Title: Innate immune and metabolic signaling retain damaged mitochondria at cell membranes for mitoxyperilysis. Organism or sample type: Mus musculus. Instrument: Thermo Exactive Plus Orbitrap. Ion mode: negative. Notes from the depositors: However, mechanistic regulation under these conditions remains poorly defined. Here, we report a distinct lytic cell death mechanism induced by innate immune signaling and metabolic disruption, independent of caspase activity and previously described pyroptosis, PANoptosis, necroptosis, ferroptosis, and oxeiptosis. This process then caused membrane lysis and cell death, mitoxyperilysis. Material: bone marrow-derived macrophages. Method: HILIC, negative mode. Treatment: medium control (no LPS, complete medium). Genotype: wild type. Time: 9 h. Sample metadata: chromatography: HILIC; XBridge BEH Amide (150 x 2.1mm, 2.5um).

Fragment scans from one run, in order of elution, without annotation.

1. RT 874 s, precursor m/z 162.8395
162.839 999

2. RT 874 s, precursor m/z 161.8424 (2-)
161.842 999
162.839 140

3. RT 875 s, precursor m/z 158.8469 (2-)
158.847 999
97.066 7

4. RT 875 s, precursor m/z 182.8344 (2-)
108.902 999
138.901 72

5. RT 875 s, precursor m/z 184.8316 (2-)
140.897 999
110.899 599
108.902 344
125.873 246
59.013 45
141.092 20

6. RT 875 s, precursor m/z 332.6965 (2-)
108.902 999
110.899 615

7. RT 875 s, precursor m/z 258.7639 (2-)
108.902 999
110.899 928

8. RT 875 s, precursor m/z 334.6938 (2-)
110.899 999
108.902 642
112.896 151

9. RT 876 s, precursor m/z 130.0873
130.087 999
88.040 146

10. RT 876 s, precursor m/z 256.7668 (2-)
108.902 999

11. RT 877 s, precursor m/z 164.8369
164.836 999

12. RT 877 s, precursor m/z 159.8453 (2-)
159.845 999
160.842 232

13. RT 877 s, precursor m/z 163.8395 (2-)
163.840 999
147.045 21
72.009 7

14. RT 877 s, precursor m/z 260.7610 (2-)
110.899 999
108.902 377
112.896 241

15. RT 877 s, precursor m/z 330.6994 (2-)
108.902 999

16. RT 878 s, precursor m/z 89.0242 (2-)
89.024 999
71.013 30
87.009 16

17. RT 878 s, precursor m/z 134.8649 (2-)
134.865 999

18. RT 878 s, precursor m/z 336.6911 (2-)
110.899 999
112.896 421
108.902 304
114.894 21

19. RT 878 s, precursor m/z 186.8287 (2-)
142.894 999
110.899 931
112.896 409
127.874 202
127.870 172
125.097 98
108.902 83
59.013 62

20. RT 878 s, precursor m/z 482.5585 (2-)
108.902 999
110.899 830
112.896 85
184.832 26
258.764 20

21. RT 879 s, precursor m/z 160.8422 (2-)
160.842 999

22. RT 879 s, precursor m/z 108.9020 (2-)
108.902 999
91.634 7
63.994 7
86.475 6
91.631 6
52.822 6
106.936 6
98.770 6
71.285 6
78.523 6
84.497 5
78.107 5
51.067 5
50.355 5

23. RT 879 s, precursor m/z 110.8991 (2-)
110.899 999
79.018 7
93.259 7
56.482 7
93.380 7
69.353 7
62.971 7
50.031 7
55.236 7
96.454 6
52.284 6
67.291 6
51.705 6
53.191 6

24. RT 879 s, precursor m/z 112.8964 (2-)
112.896 999
68.995 9
109.716 9
69.034 8
91.634 8
90.312 7
89.114 7
85.693 7
91.366 6
66.683 6
111.396 6
104.598 6
65.748 6
53.761 6
87.708 6
65.200 6
57.788 6
77.200 6
66.476 5
68.104 5

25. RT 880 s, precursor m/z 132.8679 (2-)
132.868 999

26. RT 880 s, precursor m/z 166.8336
166.835 999

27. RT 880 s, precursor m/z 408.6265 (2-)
110.899 999
108.902 926
112.896 115

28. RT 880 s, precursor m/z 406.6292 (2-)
108.902 999
110.899 423

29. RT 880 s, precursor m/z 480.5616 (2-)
108.902 999
110.899 334
182.835 23

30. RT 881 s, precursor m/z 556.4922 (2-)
108.902 999
110.899 633
258.761 50
112.896 48
184.832 30
256.765 23
182.835 22
260.759 20
